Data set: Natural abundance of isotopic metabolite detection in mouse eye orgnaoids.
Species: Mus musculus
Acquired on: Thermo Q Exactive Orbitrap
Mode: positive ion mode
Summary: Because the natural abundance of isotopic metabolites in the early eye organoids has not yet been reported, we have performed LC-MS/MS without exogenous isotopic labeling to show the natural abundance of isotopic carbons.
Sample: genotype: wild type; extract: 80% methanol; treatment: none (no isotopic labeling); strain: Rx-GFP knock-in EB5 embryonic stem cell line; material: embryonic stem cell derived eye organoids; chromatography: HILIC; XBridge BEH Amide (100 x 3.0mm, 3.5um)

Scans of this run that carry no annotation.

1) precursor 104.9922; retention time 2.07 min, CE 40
101.4876 <1.00>
71.5979 <0.96>
53.7611 <0.92>
53.6967 <0.84>
58.7510 <0.81>

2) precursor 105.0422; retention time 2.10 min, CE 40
64.0159 <1.00>
51.8559 <0.19>
67.3185 <0.18>
82.5340 <0.17>
55.3569 <0.17>

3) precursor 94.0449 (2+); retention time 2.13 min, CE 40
58.1415 <1.00>
81.1980 <0.98>
63.4458 <0.87>
65.1026 <0.76>

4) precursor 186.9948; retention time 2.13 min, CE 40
104.9922 <1.00>
88.0211 <0.07>
72.0808 <0.04>

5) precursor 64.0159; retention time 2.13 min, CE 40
59.5361 <1.00>
57.1717 <0.99>
58.9746 <0.99>

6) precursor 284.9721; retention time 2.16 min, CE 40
120.9663 <1.00>
104.9922 <0.61>
100.1101 <0.33>
108.1025 <0.32>
238.9559 <0.28>
131.0298 <0.28>
58.0130 <0.27>
124.8331 <0.27>
51.9361 <0.25>
57.0564 <0.24>

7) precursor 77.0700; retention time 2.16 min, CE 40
59.0598 <1.00>
77.0700 <0.88>
60.0438 <0.74>

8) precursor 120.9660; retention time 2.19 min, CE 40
63.6403 <1.00>
54.1373 <0.83>
65.8841 <0.80>
65.5309 <0.72>

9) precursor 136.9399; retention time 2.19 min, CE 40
85.8836 <1.00>
122.9404 <0.82>
112.9455 <0.64>

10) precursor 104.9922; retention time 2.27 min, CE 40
76.1276 <1.00>
101.7819 <0.97>
101.2241 <0.95>
87.3085 <0.94>
90.6944 <0.92>
60.0932 <0.89>
75.9902 <0.86>

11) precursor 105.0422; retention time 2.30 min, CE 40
64.0160 <1.00>
65.3792 <0.76>
100.4786 <0.64>

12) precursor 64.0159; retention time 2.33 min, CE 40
59.6897 <1.00>
55.7878 <0.92>
54.9970 <0.89>
53.9259 <0.85>

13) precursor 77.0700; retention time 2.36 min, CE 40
59.0598 <1.00>
77.0700 <0.89>
60.0438 <0.71>

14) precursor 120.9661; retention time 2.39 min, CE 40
103.0535 <1.00>
84.1158 <0.82>
95.6177 <0.75>
75.1602 <0.71>
68.7701 <0.66>
85.8167 <0.65>
77.1736 <0.64>
64.5890 <0.63>
85.8115 <0.63>
86.4141 <0.62>
58.7494 <0.60>
54.5778 <0.59>

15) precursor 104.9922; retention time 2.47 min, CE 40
50.9592 <1.00>
79.0539 <0.78>
59.9042 <0.77>

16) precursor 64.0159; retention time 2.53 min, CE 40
55.2060 <1.00>
50.4921 <0.92>

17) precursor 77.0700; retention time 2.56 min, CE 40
77.0700 <1.00>
59.0597 <0.98>
60.0438 <0.82>

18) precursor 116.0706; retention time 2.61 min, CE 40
70.0651 <1.00>
116.0706 <0.28>

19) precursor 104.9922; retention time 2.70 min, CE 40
99.1978 <1.00>
69.5625 <0.97>
59.0624 <0.94>
72.5031 <0.90>
75.2829 <0.84>

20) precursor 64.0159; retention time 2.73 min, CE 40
52.9454 <1.00>
55.7199 <0.94>
56.7899 <0.88>

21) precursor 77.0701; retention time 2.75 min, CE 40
59.0598 <1.00>
77.0701 <0.98>
60.0438 <0.81>

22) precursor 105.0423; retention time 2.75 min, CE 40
88.0663 <1.00>
70.0052 <0.84>
75.1083 <0.78>

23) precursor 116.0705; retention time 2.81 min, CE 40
70.0652 <1.00>
116.0706 <0.28>

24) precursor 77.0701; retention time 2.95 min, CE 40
59.0598 <1.00>
77.0700 <0.84>
60.0438 <0.71>

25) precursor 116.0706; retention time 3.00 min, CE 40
70.0651 <1.00>
116.0706 <0.26>

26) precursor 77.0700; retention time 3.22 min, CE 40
59.0598 <1.00>
77.0701 <0.97>
60.0437 <0.71>

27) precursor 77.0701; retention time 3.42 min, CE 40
59.0598 <1.00>
77.0700 <0.89>
60.0437 <0.77>

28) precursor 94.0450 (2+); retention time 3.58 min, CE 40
71.0290 <1.00>
62.0240 <0.92>
62.5245 <0.12>
50.5161 <0.11>
67.0214 <0.10>
82.0137 <0.10>
59.5214 <0.09>
82.5372 <0.08>
73.5317 <0.07>
110.5949 <0.07>
71.5295 <0.06>
86.3099 <0.05>
53.0190 <0.05>

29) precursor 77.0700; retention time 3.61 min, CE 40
59.0598 <1.00>
77.0700 <0.87>
60.0438 <0.78>

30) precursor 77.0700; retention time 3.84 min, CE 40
59.0598 <1.00>
60.0438 <0.75>
77.0700 <0.73>
54.2034 <0.04>

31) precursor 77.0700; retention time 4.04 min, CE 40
59.0597 <1.00>
77.0700 <0.87>
60.0437 <0.68>

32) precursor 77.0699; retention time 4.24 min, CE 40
59.0597 <1.00>
77.0700 <0.92>
60.0437 <0.73>

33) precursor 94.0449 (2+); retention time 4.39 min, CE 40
62.0239 <1.00>
71.0292 <1.00>
71.5296 <0.16>
104.4545 <0.13>
73.5314 <0.12>
176.4892 <0.12>
82.5373 <0.11>
177.0018 <0.11>
164.9033 <0.10>
162.1120 <0.10>
71.0704 <0.09>
80.9860 <0.09>
50.5163 <0.08>

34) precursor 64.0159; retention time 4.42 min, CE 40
53.5239 <1.00>
54.5883 <0.99>

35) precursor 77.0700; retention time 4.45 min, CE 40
59.0597 <1.00>
77.0700 <0.83>
60.0437 <0.66>

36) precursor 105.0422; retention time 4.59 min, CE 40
87.7431 <1.00>
94.2749 <0.91>
79.9328 <0.88>
62.5092 <0.79>
56.7555 <0.76>
66.3147 <0.75>

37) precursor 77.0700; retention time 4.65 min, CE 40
59.0598 <1.00>
77.0700 <0.97>
60.0438 <0.76>

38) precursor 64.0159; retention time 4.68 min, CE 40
53.8328 <1.00>
56.4249 <0.87>
58.0132 <0.84>

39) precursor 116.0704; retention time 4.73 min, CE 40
70.0651 <1.00>
116.0706 <0.30>

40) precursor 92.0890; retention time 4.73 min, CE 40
75.0625 <1.00>
74.0785 <0.77>
57.0522 <0.76>
92.0889 <0.69>

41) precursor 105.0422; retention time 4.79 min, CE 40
88.0661 <1.00>
96.1557 <0.91>
71.6154 <0.87>
66.8865 <0.85>
95.4772 <0.85>
79.1207 <0.78>

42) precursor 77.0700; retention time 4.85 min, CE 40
59.0597 <1.00>
77.0700 <0.88>
60.0437 <0.74>

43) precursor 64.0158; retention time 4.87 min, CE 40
53.6296 <1.00>

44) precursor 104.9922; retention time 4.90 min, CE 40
59.0686 <1.00>
87.0819 <0.94>
64.0159 <0.72>
88.0746 <0.64>
88.0664 <0.62>
52.8964 <0.43>

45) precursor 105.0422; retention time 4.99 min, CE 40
64.0157 <1.00>
88.0666 <0.82>
59.0684 <0.63>
79.0547 <0.63>

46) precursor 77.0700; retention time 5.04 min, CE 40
77.0700 <1.00>
59.0598 <0.99>
60.0437 <0.73>

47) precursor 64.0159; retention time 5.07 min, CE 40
56.0130 <1.00>
50.0999 <0.90>
50.0495 <0.78>

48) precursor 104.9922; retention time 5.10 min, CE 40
95.0063 <1.00>
86.9928 <0.90>
59.0686 <0.85>
73.0763 <0.73>

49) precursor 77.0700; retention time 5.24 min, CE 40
59.0598 <1.00>
77.0700 <0.87>
60.0437 <0.66>

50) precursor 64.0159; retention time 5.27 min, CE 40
58.5426 <1.00>
58.5396 <0.89>
54.5667 <0.86>
54.2590 <0.83>

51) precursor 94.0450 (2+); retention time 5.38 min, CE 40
71.0291 <1.00>
62.0240 <0.54>
67.0216 <0.27>
167.7310 <0.16>
110.3021 <0.15>
125.1274 <0.14>
73.5315 <0.14>
124.9523 <0.14>
82.5545 <0.13>
52.1261 <0.12>
50.1138 <0.11>

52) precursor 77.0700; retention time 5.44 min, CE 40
59.0598 <1.00>
77.0700 <0.86>
60.0438 <0.80>

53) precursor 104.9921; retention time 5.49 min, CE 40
59.0684 <1.00>
88.0660 <0.83>
100.0726 <0.56>
64.0158 <0.48>

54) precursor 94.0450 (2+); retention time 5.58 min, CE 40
71.0290 <1.00>
62.0239 <0.64>
73.5316 <0.17>
50.5161 <0.12>
62.5242 <0.11>
82.0133 <0.10>
71.5296 <0.10>
59.5211 <0.08>
163.8286 <0.07>
126.7691 <0.07>
112.5536 <0.06>
79.9495 <0.06>
58.2464 <0.05>
59.5526 <0.05>

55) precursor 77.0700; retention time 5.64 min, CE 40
59.0597 <1.00>
77.0700 <0.88>
60.0437 <0.75>

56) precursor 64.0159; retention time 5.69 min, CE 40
61.4262 <1.00>
51.3160 <0.92>
57.0757 <0.91>
59.0721 <0.90>
60.6624 <0.90>
51.7479 <0.86>
60.2713 <0.85>
50.2229 <0.85>
57.4521 <0.84>
51.3098 <0.84>
56.0800 <0.83>
57.4779 <0.82>
51.7952 <0.82>
56.3661 <0.81>

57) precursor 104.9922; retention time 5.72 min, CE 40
83.6603 <1.00>
57.6456 <0.94>

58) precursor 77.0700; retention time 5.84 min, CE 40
59.0598 <1.00>
77.0700 <0.82>
60.0437 <0.69>

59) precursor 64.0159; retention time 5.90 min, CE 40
64.0186 <1.00>

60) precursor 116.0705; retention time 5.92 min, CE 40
70.0651 <1.00>
116.0706 <0.29>

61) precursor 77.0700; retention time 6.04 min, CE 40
59.0598 <1.00>
77.0700 <0.90>
60.0438 <0.75>

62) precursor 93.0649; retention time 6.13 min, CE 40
93.0651 <1.00>
79.4155 <0.52>
58.1650 <0.42>
89.1706 <0.41>
58.6421 <0.40>
89.7074 <0.38>
69.6020 <0.38>

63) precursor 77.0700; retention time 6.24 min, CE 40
59.0598 <1.00>
77.0700 <0.87>
60.0438 <0.76>

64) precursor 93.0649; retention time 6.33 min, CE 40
93.0650 <1.00>
71.7258 <0.58>
76.0391 <0.55>
66.5859 <0.54>
75.8552 <0.54>
81.4565 <0.53>
66.5452 <0.52>
59.4899 <0.46>
62.9717 <0.43>
54.8483 <0.43>

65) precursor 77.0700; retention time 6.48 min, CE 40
59.0598 <1.00>
77.0700 <0.89>
60.0438 <0.65>

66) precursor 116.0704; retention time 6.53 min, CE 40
70.0651 <1.00>
116.0705 <0.30>

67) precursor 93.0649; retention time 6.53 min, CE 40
93.0649 <1.00>
73.6125 <0.27>
73.2370 <0.25>
55.1922 <0.25>
81.4442 <0.24>
57.1788 <0.23>

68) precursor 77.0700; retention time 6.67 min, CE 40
59.0598 <1.00>
77.0701 <0.99>
60.0438 <0.74>

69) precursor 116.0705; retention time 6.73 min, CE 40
70.0651 <1.00>
116.0706 <0.28>

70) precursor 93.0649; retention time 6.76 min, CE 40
93.0651 <1.00>
59.9862 <0.42>
60.0337 <0.41>
53.0119 <0.37>

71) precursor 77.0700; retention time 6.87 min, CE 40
59.0597 <1.00>
77.0700 <0.91>
60.0437 <0.73>

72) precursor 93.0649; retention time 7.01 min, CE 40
93.0649 <1.00>
83.9412 <0.38>
65.3769 <0.37>
57.9909 <0.34>
70.3866 <0.33>
54.1574 <0.33>

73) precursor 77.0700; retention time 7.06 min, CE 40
59.0598 <1.00>
77.0700 <0.88>
60.0438 <0.73>

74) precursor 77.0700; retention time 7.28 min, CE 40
59.0598 <1.00>
77.0701 <0.91>
60.0438 <0.74>

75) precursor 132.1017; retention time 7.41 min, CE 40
86.0963 <1.00>

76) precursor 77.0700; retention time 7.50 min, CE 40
59.0598 <1.00>
77.0700 <0.84>
60.0437 <0.69>

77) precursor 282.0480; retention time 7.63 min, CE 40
61.8166 <1.00>
211.1342 <0.92>
108.3796 <0.85>

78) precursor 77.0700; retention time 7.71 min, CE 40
59.0597 <1.00>
77.0700 <0.81>
60.0437 <0.75>

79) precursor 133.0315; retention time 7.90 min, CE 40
87.0997 <1.00>
86.0964 <0.23>
70.0733 <0.10>
87.0262 <0.07>

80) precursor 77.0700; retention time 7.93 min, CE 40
59.0598 <1.00>
77.0700 <0.84>
60.0438 <0.75>

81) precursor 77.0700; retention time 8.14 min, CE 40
59.0598 <1.00>
77.0700 <0.91>
60.0438 <0.70>

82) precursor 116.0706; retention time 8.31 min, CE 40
70.0652 <1.00>
116.0706 <0.27>

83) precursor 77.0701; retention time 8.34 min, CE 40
59.0598 <1.00>
77.0700 <0.83>
60.0438 <0.70>

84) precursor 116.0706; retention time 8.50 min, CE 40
70.0652 <1.00>
116.0705 <0.30>

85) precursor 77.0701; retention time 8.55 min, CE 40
59.0598 <1.00>
77.0700 <0.88>
60.0438 <0.70>

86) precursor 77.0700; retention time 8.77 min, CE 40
59.0598 <1.00>
77.0701 <0.86>
60.0438 <0.70>

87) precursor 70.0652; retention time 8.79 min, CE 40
70.0651 <1.00>
68.0496 <0.02>

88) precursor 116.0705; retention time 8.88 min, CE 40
70.0651 <1.00>
116.0705 <0.26>

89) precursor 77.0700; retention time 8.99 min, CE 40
59.0598 <1.00>
77.0701 <0.86>
60.0437 <0.76>

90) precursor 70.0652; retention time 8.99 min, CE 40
70.0651 <1.00>
68.0495 <0.02>

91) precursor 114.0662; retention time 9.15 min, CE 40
114.0661 <1.00>
86.0711 <0.15>
